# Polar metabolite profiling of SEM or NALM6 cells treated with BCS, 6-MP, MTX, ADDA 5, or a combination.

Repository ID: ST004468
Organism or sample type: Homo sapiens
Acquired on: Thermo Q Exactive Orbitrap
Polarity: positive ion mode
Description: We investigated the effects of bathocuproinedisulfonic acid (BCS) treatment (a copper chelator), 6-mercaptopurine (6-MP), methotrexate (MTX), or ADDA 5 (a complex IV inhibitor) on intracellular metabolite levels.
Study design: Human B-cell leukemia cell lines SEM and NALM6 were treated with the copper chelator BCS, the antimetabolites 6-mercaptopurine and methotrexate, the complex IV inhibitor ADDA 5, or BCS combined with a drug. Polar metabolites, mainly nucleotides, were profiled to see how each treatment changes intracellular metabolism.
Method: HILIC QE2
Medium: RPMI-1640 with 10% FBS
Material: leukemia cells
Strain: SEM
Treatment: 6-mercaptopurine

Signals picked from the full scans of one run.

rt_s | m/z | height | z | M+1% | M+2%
456 | 263.064 | 3.7e5 | - | - | -
456 | 399.146 | 2.4e5 | - | - | -
456 | 547.127 | 2.0e5 | - | - | -
456 | 199.060 | 1.7e5 | - | - | -
456 | 399.070 | 1.7e5 | - | - | -
456 | 97.028 | 1.6e5 | - | - | -
456 | 128.071 | 1.5e5 | - | - | -
456 | 198.185 | 1.5e5 | - | - | -
456 | 191.034 | 1.3e5 | - | - | -
457 | 308.133 | 2.0e5 | - | - | -
457 | 256.263 | 1.3e5 | - | - | -
457 | 346.088 | 1.2e5 | - | - | -
459 | 150.076 | 5.9e5 | - | - | -
459 | 371.072 | 1.7e5 | - | - | -
459 | 74.060 | 1.6e5 | - | - | -
459 | 119.082 | 1.6e5 | - | - | -
459 | 455.089 | 1.1e5 | - | - | -
460 | 279.071 | 2.8e5 | - | - | -
460 | 301.032 | 2.3e5 | - | - | -
460 | 366.139 | 2.1e5 | - | - | -
460 | 232.129 | 1.7e5 | - | - | -
460 | 203.074 | 1.6e5 | - | - | -
460 | 316.102 | 1.2e5 | - | - | -
462 | 390.103 | 2.6e5 | - | - | -
462 | 338.044 | 1.1e5 | - | - | -
462 | 117.102 | 1.0e5 | - | - | -
463 | 132.066 | 5.5e5 | - | - | -
463 | 208.103 | 2.0e5 | - | - | -
463 | 308.087 | 1.7e5 | - | - | -
463 | 174.059 | 1.3e5 | - | - | -
465 | 126.055 | 5.2e5 | - | - | -
465 | 302.087 | 4.3e5 | - | - | -
465 | 286.055 | 4.2e5 | - | - | -
465 | 304.102 | 2.4e5 | - | - | -
465 | 316.113 | 2.2e5 | - | - | -
465 | 426.124 | 2.1e5 | - | - | -
465 | 301.053 | 2.0e5 | - | - | -
465 | 365.091 | 1.8e5 | - | - | -
465 | 551.108 | 1.8e5 | - | - | -
465 | 117.018 | 1.6e5 | - | - | -
